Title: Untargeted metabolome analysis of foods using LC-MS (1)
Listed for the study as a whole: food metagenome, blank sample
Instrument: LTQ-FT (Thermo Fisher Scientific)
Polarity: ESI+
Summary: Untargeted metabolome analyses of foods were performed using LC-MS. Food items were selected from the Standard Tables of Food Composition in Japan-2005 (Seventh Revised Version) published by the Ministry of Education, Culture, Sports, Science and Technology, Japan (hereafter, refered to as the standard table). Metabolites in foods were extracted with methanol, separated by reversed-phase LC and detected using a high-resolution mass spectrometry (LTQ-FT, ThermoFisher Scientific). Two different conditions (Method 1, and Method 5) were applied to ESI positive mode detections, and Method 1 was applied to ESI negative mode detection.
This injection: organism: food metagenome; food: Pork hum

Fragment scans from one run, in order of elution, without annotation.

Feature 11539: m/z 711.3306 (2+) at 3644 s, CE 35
Product m/z,rel. int.
297.436,39
556.970,41
694.356,58
695.306,44
699.545,48
789.484,61
831.126,100
1026.783,39
1112.463,56
1125.908,49

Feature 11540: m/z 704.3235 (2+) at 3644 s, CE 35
Product m/z,rel. int.
499.348,65
608.411,74
633.269,67
639.392,60
643.095,87
676.425,60
686.304,100
851.798,60
965.146,83
1074.609,82

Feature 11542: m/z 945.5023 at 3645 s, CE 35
Product m/z,rel. int.
561.265,8
570.483,14
589.833,100
656.474,53
745.551,11
812.450,43
875.328,49
928.880,29
936.589,10
938.609,41

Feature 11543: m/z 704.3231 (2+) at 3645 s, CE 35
Product m/z,rel. int.
287.180,27
291.288,49
454.931,17
572.891,32
587.677,100
625.190,28
686.615,80
864.543,44
921.514,41
1208.180,43

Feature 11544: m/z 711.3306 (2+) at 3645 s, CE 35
Product m/z,rel. int.
188.276,36
354.277,34
659.595,34
691.418,53
692.571,45
694.487,49
719.815,68
816.199,100
850.295,90
1001.148,42

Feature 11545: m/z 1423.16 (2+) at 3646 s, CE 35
Product m/z,rel. int.
1884.163,76
1916.188,18
1932.160,31
1949.003,19
1952.874,66
1975.331,38
1978.348,88
1985.169,100
1985.960,20
1997.427,37

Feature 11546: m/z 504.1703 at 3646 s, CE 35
Product m/z,rel. int.
156.033,16
168.820,100
211.032,43
270.770,56
319.284,3
330.972,95
429.898,5
456.166,3
462.469,5
487.471,4

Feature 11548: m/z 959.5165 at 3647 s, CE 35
Product m/z,rel. int.
457.352,64
614.861,39
615.470,68
632.915,99
650.939,80
813.202,34
840.723,33
899.545,100
900.629,42
940.495,38

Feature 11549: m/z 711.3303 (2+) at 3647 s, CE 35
Product m/z,rel. int.
382.878,29
428.738,58
506.316,37
582.813,16
618.632,100
652.681,46
692.407,28
693.617,31
759.280,18
795.731,64

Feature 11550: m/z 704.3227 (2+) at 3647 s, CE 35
Product m/z,rel. int.
228.145,40
275.784,46
560.909,30
586.484,25
616.769,43
640.469,43
649.136,37
660.579,29
685.630,36
998.843,100

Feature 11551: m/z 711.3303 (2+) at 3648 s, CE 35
Product m/z,rel. int.
538.412,47
595.412,31
637.295,27
694.724,100
701.443,47
784.288,44
814.555,40
1258.300,37
1283.915,78

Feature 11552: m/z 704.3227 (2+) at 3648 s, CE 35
Product m/z,rel. int.
519.057,48
581.161,74
589.876,100
617.464,51
651.800,21
814.011,14
890.288,98
1360.086,7

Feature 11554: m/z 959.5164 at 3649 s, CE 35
Product m/z,rel. int.
439.523,17
457.399,62
485.230,28
597.309,18
615.344,21
616.938,14
798.244,12
813.212,12
899.767,100
900.802,21

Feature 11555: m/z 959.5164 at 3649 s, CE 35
Product m/z,rel. int.
325.332,98
392.155,42
412.426,47
439.289,65
458.515,59
485.041,32
558.218,100
615.376,65
814.205,76

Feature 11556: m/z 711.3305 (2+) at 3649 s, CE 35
Product m/z,rel. int.
383.082,12
449.441,7
567.091,9
693.544,19
703.127,13
723.838,41
765.909,54
801.778,40
823.660,76
858.790,100

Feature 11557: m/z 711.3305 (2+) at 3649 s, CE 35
Product m/z,rel. int.
202.670,8
203.282,49
607.058,73
638.465,100
693.465,46
694.838,28
790.408,54
847.339,11
848.357,43
948.647,53

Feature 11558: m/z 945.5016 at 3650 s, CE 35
Product m/z,rel. int.
432.683,45
461.082,100
575.763,8
614.994,37
717.012,26
827.204,10
840.714,20
866.029,55
932.485,54

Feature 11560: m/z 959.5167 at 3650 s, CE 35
Product m/z,rel. int.
457.448,32
579.585,13
615.359,56
633.184,14
648.468,8
797.186,12
813.180,88
899.585,100
915.818,32
941.619,9

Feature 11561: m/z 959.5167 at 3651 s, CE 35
Product m/z,rel. int.
373.940,86
458.282,100
615.602,31
616.622,77
673.556,49
853.332,82
900.656,66
924.424,51
925.422,86
943.072,69

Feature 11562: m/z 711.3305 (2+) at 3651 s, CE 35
Product m/z,rel. int.
465.380,57
643.666,63
656.228,71
693.123,49
696.040,50
697.378,54
816.795,100
864.116,51
992.968,84
1095.262,59

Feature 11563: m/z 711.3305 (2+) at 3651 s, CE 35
Product m/z,rel. int.
321.564,49
433.100,70
524.486,47
557.053,100
608.409,33
670.320,47
674.181,33
702.339,32
899.030,96
974.387,31

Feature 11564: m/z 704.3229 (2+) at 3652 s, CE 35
Product m/z,rel. int.
474.468,29
543.507,31
583.419,43
625.331,29
659.139,33
774.732,100
973.601,89
1002.953,40
1099.984,33
1138.051,62

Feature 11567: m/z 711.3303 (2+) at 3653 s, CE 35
Product m/z,rel. int.
367.092,33
565.363,39
580.717,36
596.347,20
676.844,26
693.091,100
703.300,27
863.659,79
869.402,44
873.656,53

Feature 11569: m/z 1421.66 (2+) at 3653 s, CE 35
Product m/z,rel. int.
1883.529,38
1927.760,20
1936.356,15
1960.045,45
1962.367,18
1976.492,30
1980.962,29
1983.943,59
1987.440,31
1999.426,100

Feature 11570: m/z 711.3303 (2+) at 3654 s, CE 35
Product m/z,rel. int.
400.096,33
611.764,39
649.732,100
694.001,67
701.568,84
816.018,59
850.296,100
876.734,46
1025.840,52
1059.620,39

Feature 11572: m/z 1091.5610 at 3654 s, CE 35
Product m/z,rel. int.
629.637,100
646.118,30
929.452,20
1006.889,60
1077.067,68

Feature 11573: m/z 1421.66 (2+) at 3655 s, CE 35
Product m/z,rel. int.
1835.939,45
1896.770,25
1950.903,23
1954.186,23
1958.102,22
1984.765,38
1986.637,62
1991.867,100
1992.582,22
1994.737,84

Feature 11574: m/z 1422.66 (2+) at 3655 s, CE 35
Product m/z,rel. int.
1914.760,53
1956.260,72
1967.244,100
1971.216,77
1973.409,17
1975.376,42
1982.216,17
1986.112,44
1987.248,36
1999.510,18

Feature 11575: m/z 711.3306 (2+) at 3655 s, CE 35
Product m/z,rel. int.
276.842,42
582.312,33
608.071,66
645.506,87
699.287,69
816.080,79
816.777,100
850.496,90
856.004,78
1125.646,30

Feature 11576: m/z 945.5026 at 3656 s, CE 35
Product m/z,rel. int.
544.098,17
641.635,20
790.389,21
854.232,100
902.352,13

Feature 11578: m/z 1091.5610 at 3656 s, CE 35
Product m/z,rel. int.
337.159,9
691.452,100
782.909,40
998.526,63
1074.106,20

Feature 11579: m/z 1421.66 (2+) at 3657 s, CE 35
Product m/z,rel. int.
1895.253,34
1918.946,13
1945.088,16
1956.338,18
1957.959,41
1969.200,13
1976.996,13
1983.759,100
1988.778,25
1993.242,11

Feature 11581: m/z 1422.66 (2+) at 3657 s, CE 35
Product m/z,rel. int.
1856.667,15
1898.987,11
1931.283,12
1963.697,16
1967.378,49
1979.273,73
1987.388,100
1988.780,35
1992.967,19
1995.717,49

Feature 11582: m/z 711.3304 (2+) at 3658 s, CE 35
Product m/z,rel. int.
399.471,28
512.418,23
633.480,42
678.397,9
735.782,47
833.530,100
872.918,53
929.619,67
998.567,31
1016.006,46

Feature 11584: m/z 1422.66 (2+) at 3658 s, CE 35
Product m/z,rel. int.
1883.132,8
1895.811,7
1933.754,9
1936.735,11
1952.138,10
1962.361,22
1964.453,30
1966.175,19
1985.331,35
1993.773,100

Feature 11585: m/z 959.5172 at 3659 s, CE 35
Product m/z,rel. int.
425.326,15
504.130,18
526.349,17
803.461,15
857.843,11
879.291,12
900.531,55
901.727,41
938.590,39
943.388,100

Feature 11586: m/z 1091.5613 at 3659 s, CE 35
Product m/z,rel. int.
682.668,10
766.513,100
947.342,23
977.842,20

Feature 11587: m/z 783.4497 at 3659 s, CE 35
Product m/z,rel. int.
439.269,96
457.181,44
465.697,44
709.425,100

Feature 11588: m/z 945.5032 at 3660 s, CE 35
Product m/z,rel. int.
597.388,44
666.372,29
688.176,100
690.265,17
786.171,23

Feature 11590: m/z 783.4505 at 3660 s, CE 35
Product m/z,rel. int.
258.121,17
457.195,87
602.905,36
637.292,10
650.812,58
763.491,100
765.059,57

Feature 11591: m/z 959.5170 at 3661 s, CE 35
Product m/z,rel. int.
398.091,18
445.512,26
486.346,68
507.355,71
616.626,73
635.107,35
770.507,81
863.594,22
920.613,100
943.369,58

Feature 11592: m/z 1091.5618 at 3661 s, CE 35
Product m/z,rel. int.
798.472,100

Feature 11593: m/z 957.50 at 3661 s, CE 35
Product m/z,rel. int.
437.273,39
630.954,40
739.883,37
785.001,35
819.006,36
836.132,47
921.684,49
923.729,100
939.664,98

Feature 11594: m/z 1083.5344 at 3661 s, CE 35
Product m/z,rel. int.
315.380,87
387.363,30
766.876,90
997.653,22
1017.694,53
1020.314,37
1020.984,99
1023.260,100

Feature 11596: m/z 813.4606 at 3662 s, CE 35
Product m/z,rel. int.
303.223,16
403.780,12
421.358,33
439.203,82
457.443,91
597.306,16
615.170,100
632.772,41
645.874,15
755.176,14

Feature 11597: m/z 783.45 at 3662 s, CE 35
Product m/z,rel. int.
226.871,25
439.151,31
605.539,48
615.172,37
637.593,100
649.324,62
651.223,24
668.756,30
676.826,29
726.774,29

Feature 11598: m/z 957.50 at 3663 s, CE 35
Product m/z,rel. int.
267.186,62
442.845,25
455.548,37
710.210,29
780.437,28
806.261,45
837.966,39
897.829,54
910.628,100
919.547,39

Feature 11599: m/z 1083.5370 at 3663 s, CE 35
Product m/z,rel. int.
674.995,20
697.337,12
870.276,100
892.114,19
936.641,11
1067.175,38

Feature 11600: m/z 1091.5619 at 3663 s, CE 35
Product m/z,rel. int.
374.316,11
539.209,5
726.741,27
804.401,15
1071.752,100
1078.854,44

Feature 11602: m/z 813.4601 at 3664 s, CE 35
Product m/z,rel. int.
351.201,16
382.995,19
421.317,30
439.245,49
457.122,27
583.097,7
597.028,12
615.352,100
651.331,15
794.788,11

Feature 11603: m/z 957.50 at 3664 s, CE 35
Product m/z,rel. int.
619.225,42
710.922,17
865.451,31
884.116,100
897.237,9
938.386,54

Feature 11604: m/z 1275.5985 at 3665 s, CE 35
Product m/z,rel. int.
725.372,100
977.527,84
1267.836,37

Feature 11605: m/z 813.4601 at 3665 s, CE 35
Product m/z,rel. int.
439.414,36
440.502,45
457.392,54
458.439,39
580.619,28
598.399,63
615.525,50
616.303,100
633.111,21
634.211,33

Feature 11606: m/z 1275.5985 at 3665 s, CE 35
Product m/z,rel. int.
800.629,66
1228.887,22
1237.513,36
1253.366,100
1258.786,55

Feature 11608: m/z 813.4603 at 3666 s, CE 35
Product m/z,rel. int.
381.397,5
409.111,5
421.389,23
439.250,60
457.445,61
579.365,12
597.382,35
615.335,100
632.813,10
633.454,7

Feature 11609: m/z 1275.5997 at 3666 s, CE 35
Product m/z,rel. int.
512.375,37
602.753,8
901.431,15
1257.924,10
1260.448,100

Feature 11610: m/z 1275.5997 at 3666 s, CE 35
Product m/z,rel. int.
503.002,100
537.089,100
668.555,21
744.317,17
1013.104,69
1151.583,25

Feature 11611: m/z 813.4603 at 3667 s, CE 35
Product m/z,rel. int.
422.264,22
439.416,58
440.356,47
457.406,33
458.337,54
597.776,15
598.410,26
615.351,100
616.318,70
633.093,13

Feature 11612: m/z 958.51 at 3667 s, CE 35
Product m/z,rel. int.
485.347,28
508.292,8
535.395,5
614.659,27
656.025,9
839.442,39
893.746,92
899.595,100
910.060,38
940.289,13

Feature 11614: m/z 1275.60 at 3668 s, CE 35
Product m/z,rel. int.
731.234,12
838.425,100
1152.613,24
